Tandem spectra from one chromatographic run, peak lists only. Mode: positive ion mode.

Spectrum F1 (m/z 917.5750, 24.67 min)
Masse 579.2588, Int. 100
Masse 607.2537, Int. 88
Masse 639.2801, Int. 86
Masse 565.2437, Int. 50
Masse 885.5505, Int. 48
Masse 580.2642, Int. 42
Masse 552.2722, Int. 40
Masse 606.2464, Int. 37
Masse 503.2436, Int. 28
Masse 886.5531, Int. 26
Masse 640.2834, Int. 25
Masse 608.2573, Int. 22
Masse 799.5511, Int. 21
Masse 521.2535, Int. 20
Masse 566.2468, Int. 13
Masse 547.2326, Int. 12
Masse 917.5752, Int. 11
Masse 553.2757, Int. 10
Masse 858.5635, Int. 9
Masse 800.5536, Int. 9
Masse 520.2463, Int. 8
Masse 504.2465, Int. 7
Masse 843.5402, Int. 7
Masse 480.2507, Int. 6
Masse 551.2646, Int. 5
Masse 857.5549, Int. 5
Masse 522.2571, Int. 4
Masse 859.5672, Int. 4
Masse 581.2709, Int. 4
Masse 548.2363, Int. 4
Masse 844.5426, Int. 3
Masse 477.2638, Int. 3

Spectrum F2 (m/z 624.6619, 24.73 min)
Masse 606.6953, Int. 100
Masse 356.3893, Int. 41
Masse 300.3048, Int. 33
Masse 324.3440, Int. 27
Masse 323.3207, Int. 18
Masse 267.3304, Int. 17
Masse 268.2574, Int. 16
Masse 325.3167, Int. 8
Masse 588.7245, Int. 6
Masse 607.7190, Int. 6
Masse 296.3020, Int. 5
Masse 269.2364, Int. 4
Masse 592.6953, Int. 4
Masse 368.4532, Int. 3
Masse 352.4087, Int. 3
Masse 357.3829, Int. 3
Masse 301.2567, Int. 2
Masse 338.4182, Int. 2

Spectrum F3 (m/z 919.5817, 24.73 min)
Masse 580.2623, Int. 100
Masse 581.2653, Int. 89
Masse 640.2828, Int. 80
Masse 641.2859, Int. 74
Masse 608.2557, Int. 62
Masse 887.5558, Int. 48
Masse 566.2460, Int. 47
Masse 609.2595, Int. 41
Masse 567.2489, Int. 37
Masse 579.2581, Int. 34
Masse 607.2515, Int. 32
Masse 553.2749, Int. 32
Masse 801.5557, Int. 25
Masse 639.2792, Int. 24
Masse 919.5813, Int. 22
Masse 504.2457, Int. 22
Masse 565.2429, Int. 20
Masse 522.2554, Int. 19
Masse 554.2775, Int. 19
Masse 552.2715, Int. 15
Masse 505.2492, Int. 14
Masse 582.2731, Int. 14
Masse 521.2513, Int. 12
Masse 860.5673, Int. 11
Masse 503.2423, Int. 10
Masse 523.2598, Int. 9
Masse 845.5451, Int. 8
Masse 859.5618, Int. 8
Masse 548.2353, Int. 8
Masse 481.2535, Int. 8
Masse 549.2397, Int. 6
Masse 800.5530, Int. 6
Masse 606.2476, Int. 6
Masse 480.2487, Int. 5
Masse 886.5558, Int. 4
Masse 482.2560, Int. 3

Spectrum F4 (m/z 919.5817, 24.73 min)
Masse 887.5920, Int. 100
Masse 640.3702, Int. 48
Masse 886.6165, Int. 35
Masse 641.3424, Int. 25
Masse 639.4033, Int. 19
Masse 901.8484, Int. 4
Masse 608.3626, Int. 3
Masse 901.0000, Int. 3
Masse 609.3378, Int. 2
Masse 801.6334, Int. 2

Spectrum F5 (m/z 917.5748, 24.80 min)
Masse 639.2796, Int. 100
Masse 579.2582, Int. 86
Masse 565.2433, Int. 39
Masse 607.2538, Int. 38
Masse 552.2721, Int. 25
Masse 885.5501, Int. 24
Masse 917.5758, Int. 20
Masse 580.2666, Int. 15
Masse 503.2432, Int. 15
Masse 799.5503, Int. 14
Masse 606.2460, Int. 13
Masse 521.2535, Int. 12
Masse 858.5623, Int. 7
Masse 843.5383, Int. 5
Masse 547.2325, Int. 5
Masse 480.2510, Int. 4
Masse 520.2459, Int. 3
Masse 551.2635, Int. 3

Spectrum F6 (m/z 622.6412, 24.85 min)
Masse 622.6497, Int. 100
Masse 267.2675, Int. 52
Masse 323.3301, Int. 47
Masse 295.2985, Int. 3
Masse 312.3253, Int. 2
Masse 604.6489, Int. 2
Masse 300.3254, Int. 2
Masse 356.3874, Int. 1
Masse 352.3939, Int. 1
Masse 95.0849, Int. 1

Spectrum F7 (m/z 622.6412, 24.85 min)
Masse 323.3212, Int. 100
Masse 267.2531, Int. 73
Masse 604.6804, Int. 45
Masse 356.4125, Int. 12
Masse 300.3033, Int. 7
Masse 295.2950, Int. 4
Masse 605.6938, Int. 4
Masse 593.7466, Int. 3
Masse 594.7421, Int. 2
Masse 340.4177, Int. 2

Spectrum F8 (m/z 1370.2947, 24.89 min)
Masse 1352.0552, Int. 100
Masse 1352.9786, Int. 38
Masse 821.5648, Int. 14
Masse 1335.2242, Int. 11
Masse 774.9268, Int. 11
Masse 1091.5428, Int. 8
Masse 1334.0858, Int. 8
Masse 823.5896, Int. 8
Masse 1307.3761, Int. 7
Masse 1310.2083, Int. 7
Masse 1115.8601, Int. 7
Masse 422.0936, Int. 7
Masse 958.6697, Int. 6
Masse 1338.0564, Int. 6
Masse 1301.4878, Int. 6
Masse 1311.9152, Int. 6
Masse 596.4542, Int. 5
Masse 794.6973, Int. 5
Masse 1073.7032, Int. 5
Masse 1284.8391, Int. 5
Masse 1256.4877, Int. 5
Masse 1105.6887, Int. 5
Masse 1104.7234, Int. 5
Masse 1294.0897, Int. 4
Masse 744.4501, Int. 4
Masse 429.2808, Int. 4
Masse 1196.7965, Int. 4
Masse 961.6008, Int. 4
Masse 1354.3457, Int. 4
Masse 824.7158, Int. 4
Masse 994.8960, Int. 4
Masse 1143.0088, Int. 4
Masse 1316.4302, Int. 4
Masse 846.4473, Int. 4
Masse 717.0980, Int. 4
Masse 1208.6718, Int. 4

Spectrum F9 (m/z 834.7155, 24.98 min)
Masse 816.9088, Int. 100
Masse 817.7859, Int. 20
Masse 563.5186, Int. 16
Masse 547.5977, Int. 8
Masse 569.5168, Int. 8
Masse 799.8077, Int. 7
Masse 798.9814, Int. 7
Masse 816.2664, Int. 6
Masse 545.5281, Int. 4
Masse 567.6292, Int. 3

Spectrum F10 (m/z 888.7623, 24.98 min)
Masse 870.6915, Int. 100
Masse 610.2768, Int. 87
Masse 871.7169, Int. 60
Masse 609.3386, Int. 43
Masse 592.3414, Int. 23
Masse 591.3171, Int. 16
Masse 853.7767, Int. 10
Masse 611.2462, Int. 8
Masse 852.8881, Int. 7
Masse 593.4723, Int. 5
Masse 589.5875, Int. 5
Masse 595.5667, Int. 4
Masse 608.6277, Int. 4
Masse 569.6214, Int. 3
Masse 830.7703, Int. 3
Masse 856.8268, Int. 2
Masse 588.4489, Int. 2
Masse 844.7839, Int. 2

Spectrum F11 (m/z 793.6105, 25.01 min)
Masse 775.6896, Int. 100
Masse 761.6298, Int. 27
Masse 355.1306, Int. 12
Masse 743.7025, Int. 11
Masse 197.0830, Int. 11
Masse 669.5134, Int. 7
Masse 729.5597, Int. 6
Masse 737.5410, Int. 5
Masse 776.5804, Int. 5
Masse 711.5400, Int. 5
Masse 527.4625, Int. 5
Masse 723.5768, Int. 5
Masse 609.6230, Int. 4
Masse 339.1960, Int. 4
Masse 762.6815, Int. 4
Masse 683.6326, Int. 4
Masse 643.5994, Int. 4
Masse 407.3317, Int. 4
Masse 655.5200, Int. 3
Masse 589.5370, Int. 3
Masse 747.6679, Int. 3
Masse 397.3279, Int. 3
Masse 366.3624, Int. 3
Masse 463.3794, Int. 3
Masse 385.1801, Int. 3
Masse 583.6343, Int. 3
Masse 541.4811, Int. 3
Masse 733.6575, Int. 3
Masse 575.4474, Int. 3
Masse 533.4395, Int. 3
Masse 657.5872, Int. 3
Masse 641.5026, Int. 3
Masse 757.8757, Int. 3
Masse 531.3753, Int. 3
Masse 453.3587, Int. 3
Masse 519.4565, Int. 3

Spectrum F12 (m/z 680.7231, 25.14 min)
Masse 680.7238, Int. 100
Masse 662.6447, Int. 18
Masse 282.2784, Int. 4
Masse 298.2735, Int. 4
Masse 280.2626, Int. 4
Masse 300.2890, Int. 3
Masse 644.6349, Int. 3
Masse 262.2522, Int. 3
Masse 316.2839, Int. 2
Masse 264.2681, Int. 2
Masse 382.4029, Int. 1
Masse 265.2516, Int. 1
Masse 296.2937, Int. 1
Masse 661.7012, Int. 1
Masse 314.3053, Int. 1
Masse 263.2372, Int. 1
Masse 398.3985, Int. 1
Masse 352.3937, Int. 1
Masse 252.2683, Int. 1

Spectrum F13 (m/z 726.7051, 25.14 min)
Masse 708.7111, Int. 100
Masse 726.6960, Int. 66
Masse 707.7211, Int. 39
Masse 709.6552, Int. 10
Masse 668.6146, Int. 9
Masse 690.6722, Int. 7
Masse 694.4677, Int. 4
Masse 670.5272, Int. 3
Masse 689.7163, Int. 3
Masse 488.5575, Int. 3
Masse 474.4944, Int. 2
Masse 665.7593, Int. 2

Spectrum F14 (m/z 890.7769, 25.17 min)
Masse 872.8331, Int. 100
Masse 873.7519, Int. 69
Masse 855.8167, Int. 28
Masse 597.5383, Int. 23
Masse 596.5323, Int. 19
Masse 612.2686, Int. 13
Masse 595.5201, Int. 10
Masse 854.7457, Int. 9
Masse 598.5754, Int. 7
Masse 594.5258, Int. 7
Masse 599.5496, Int. 7
Masse 611.3313, Int. 6
Masse 593.5337, Int. 6
Masse 540.3634, Int. 5
Masse 573.5612, Int. 4
Masse 592.6634, Int. 4
Masse 762.8060, Int. 4
Masse 846.9430, Int. 4
Masse 613.2704, Int. 3
Masse 858.8192, Int. 3
Masse 749.7841, Int. 3
Masse 832.9232, Int. 3
Masse 575.4916, Int. 3
Masse 259.1107, Int. 3
Masse 874.4684, Int. 3
Masse 338.3482, Int. 3
Masse 260.2701, Int. 2
Masse 601.7700, Int. 2
Masse 830.7426, Int. 2

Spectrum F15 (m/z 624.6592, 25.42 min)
Masse 324.3592, Int. 100
Masse 606.6982, Int. 100
Masse 323.3814, Int. 67
Masse 268.2710, Int. 62
Masse 267.2995, Int. 56
Masse 356.4272, Int. 51
Masse 300.3510, Int. 45
Masse 325.3597, Int. 29
Masse 410.4409, Int. 23
Masse 357.4396, Int. 17
Masse 607.6837, Int. 12
Masse 269.2909, Int. 12
Masse 301.3372, Int. 11
Masse 382.3843, Int. 9
Masse 368.3961, Int. 9
Masse 396.4698, Int. 8
Masse 296.3234, Int. 7
Masse 358.4142, Int. 6

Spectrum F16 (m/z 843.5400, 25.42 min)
Masse 565.2643, Int. 100
Masse 825.7334, Int. 17
Masse 577.4117, Int. 8
Masse 503.2723, Int. 6
Masse 824.7760, Int. 3

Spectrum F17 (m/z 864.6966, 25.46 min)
Masse 846.8300, Int. 100
Masse 847.7333, Int. 74
Masse 599.5330, Int. 33
Masse 598.5795, Int. 27
Masse 597.5878, Int. 11
Masse 544.5040, Int. 10
Masse 569.5123, Int. 10
Masse 567.4916, Int. 9
Masse 832.9277, Int. 9
Masse 545.4981, Int. 9
Masse 568.5031, Int. 7
Masse 828.9021, Int. 7
Masse 566.5160, Int. 6
Masse 829.7964, Int. 6
Masse 596.5707, Int. 4
Masse 600.4484, Int. 4
Masse 565.4848, Int. 4
Masse 601.6496, Int. 4
Masse 543.5475, Int. 3
Masse 593.5485, Int. 3
Masse 592.4799, Int. 3
Masse 821.9359, Int. 3
Masse 607.7553, Int. 2
Masse 836.6904, Int. 2
Masse 571.5994, Int. 2

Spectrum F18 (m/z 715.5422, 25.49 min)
Masse 696.7853, Int. 100
Masse 697.7208, Int. 87
Masse 529.5680, Int. 9
Masse 678.8668, Int. 6
Masse 591.5878, Int. 6
Masse 541.5044, Int. 6
Masse 227.1544, Int. 6
Masse 679.8431, Int. 6
Masse 659.6922, Int. 5
Masse 698.6646, Int. 5
Masse 225.0720, Int. 5
Masse 187.1465, Int. 5
Masse 633.5765, Int. 4
Masse 565.5581, Int. 4
Masse 657.5757, Int. 4
Masse 579.6169, Int. 3
Masse 605.5239, Int. 3
Masse 523.5171, Int. 3
Masse 577.4332, Int. 3
Masse 317.0815, Int. 3
Masse 645.6999, Int. 3
Masse 619.5969, Int. 3
Masse 497.3499, Int. 3
Masse 509.4878, Int. 3
Masse 593.4566, Int. 2
Masse 473.5251, Int. 2
Masse 687.7638, Int. 2
Masse 537.5309, Int. 2
Masse 407.4352, Int. 2
Masse 673.6454, Int. 2
Masse 395.4839, Int. 2
Masse 339.4079, Int. 2
Masse 255.2272, Int. 2
Masse 563.4576, Int. 2
Masse 495.4156, Int. 2

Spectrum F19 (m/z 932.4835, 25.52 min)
Masse 654.2208, Int. 100
Masse 653.2479, Int. 31
Masse 594.2255, Int. 8
Masse 914.8163, Int. 8
Masse 872.4778, Int. 6
Masse 913.8756, Int. 5
Masse 622.2316, Int. 4
Masse 655.2831, Int. 3
Masse 621.2415, Int. 3
Masse 900.5974, Int. 2
Masse 881.7231, Int. 2

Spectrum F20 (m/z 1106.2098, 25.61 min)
Masse 553.6093, Int. 100
Masse 554.6125, Int. 52
Masse 552.6063, Int. 51
Masse 296.3304, Int. 4
Masse 297.3330, Int. 2

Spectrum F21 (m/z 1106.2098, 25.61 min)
Masse 553.6341, Int. 100
Masse 552.7164, Int. 52
Masse 554.5947, Int. 52

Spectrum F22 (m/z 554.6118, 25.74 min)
Masse 554.6128, Int. 100
Masse 297.3338, Int. 19
Masse 296.3303, Int. 13
Masse 535.5991, Int. 9
Masse 536.6028, Int. 6
Masse 298.3371, Int. 5
Masse 301.3286, Int. 2
Masse 300.3252, Int. 2
Masse 283.3182, Int. 1

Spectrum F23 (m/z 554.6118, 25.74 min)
Masse 535.8022, Int. 100
Masse 536.8151, Int. 11

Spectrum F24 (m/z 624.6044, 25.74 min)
Masse 607.6613, Int. 100
Masse 606.6980, Int. 53
Masse 410.4439, Int. 22
Masse 525.5941, Int. 10
Masse 457.4965, Int. 10
Masse 387.4269, Int. 7
Masse 483.5501, Int. 5
Masse 356.4359, Int. 5
Masse 163.1644, Int. 4
Masse 284.2755, Int. 4
Masse 191.1119, Int. 4
Masse 177.1581, Int. 4
Masse 497.5242, Int. 4
Masse 149.0830, Int. 4
Masse 455.5269, Int. 4
Masse 300.3208, Int. 4
Masse 217.2380, Int. 4
Masse 205.2472, Int. 3
Masse 382.4258, Int. 3
Masse 511.6118, Int. 3
Masse 551.6636, Int. 3
Masse 259.2087, Int. 3
Masse 296.3350, Int. 3
Masse 312.2770, Int. 3
Masse 324.3935, Int. 3
Masse 396.4890, Int. 3
Masse 329.3401, Int. 3
Masse 347.3932, Int. 3
Masse 354.3648, Int. 3
Masse 203.2081, Int. 3
Masse 443.5399, Int. 3
Masse 305.3495, Int. 3
Masse 429.5046, Int. 2
Masse 319.3380, Int. 2
Masse 179.1842, Int. 2
Masse 273.3392, Int. 2

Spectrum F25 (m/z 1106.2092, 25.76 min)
Masse 553.6092, Int. 100
Masse 554.6123, Int. 50
Masse 552.6061, Int. 48
Masse 296.3305, Int. 4
Masse 297.3334, Int. 3

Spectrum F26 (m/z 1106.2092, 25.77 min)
Masse 553.6561, Int. 100
Masse 552.7238, Int. 50
Masse 554.6240, Int. 50

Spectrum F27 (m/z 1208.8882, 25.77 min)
Masse 1190.8779, Int. 100
Masse 835.7584, Int. 43
Masse 1172.8777, Int. 20
Masse 664.5359, Int. 15
Masse 1191.7238, Int. 12
Masse 853.7168, Int. 11
Masse 1148.8938, Int. 9
Masse 1150.8152, Int. 7
Masse 1177.0840, Int. 6
Masse 794.6934, Int. 4
Masse 1165.0870, Int. 4
Masse 837.5402, Int. 4
Masse 825.9283, Int. 4
Masse 890.7067, Int. 4
Masse 952.8302, Int. 3
Masse 956.7544, Int. 3
Masse 1132.8234, Int. 3
Masse 874.9012, Int. 3
Masse 1147.0931, Int. 3
Masse 884.8303, Int. 3
Masse 743.4962, Int. 2
Masse 1127.1975, Int. 2
Masse 644.3054, Int. 2
Masse 930.6075, Int. 2
Masse 1137.2861, Int. 2
Masse 380.2487, Int. 2
Masse 650.5807, Int. 2
Masse 243.2476, Int. 2
Masse 1083.0262, Int. 2
Masse 762.6620, Int. 2

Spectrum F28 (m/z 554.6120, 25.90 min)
Masse 554.6125, Int. 100
Masse 297.3336, Int. 19
Masse 296.3302, Int. 12
Masse 535.5990, Int. 9
Masse 536.6030, Int. 6
Masse 298.3369, Int. 5
Masse 301.3283, Int. 2
Masse 300.3249, Int. 1

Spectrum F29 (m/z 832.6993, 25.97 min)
Masse 814.8168, Int. 100
Masse 815.6369, Int. 7
Masse 796.7947, Int. 5
Masse 554.2787, Int. 5
Masse 800.7508, Int. 4
Masse 397.3787, Int. 4
Masse 566.4436, Int. 3
Masse 804.5323, Int. 3
Masse 774.7830, Int. 3
Masse 816.7571, Int. 2
Masse 549.5257, Int. 2
Masse 552.6145, Int. 2
Masse 786.6757, Int. 2
Masse 576.6287, Int. 2
Masse 553.4050, Int. 2

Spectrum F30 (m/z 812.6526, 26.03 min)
Masse 535.2684, Int. 100
Masse 534.2609, Int. 32

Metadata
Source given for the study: soil microbial community
Mass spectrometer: LTQ Orbitrap Velos Pro
This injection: method: LC-MS/MS positive mode, reversed-phase lipidomics; treatment: rewetting with water to 19% gravimetric water; material: arid grassland soil; time: 30 min after wet-up
Title: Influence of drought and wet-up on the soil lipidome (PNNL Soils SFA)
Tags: soil lipidomics, drought, wet-up
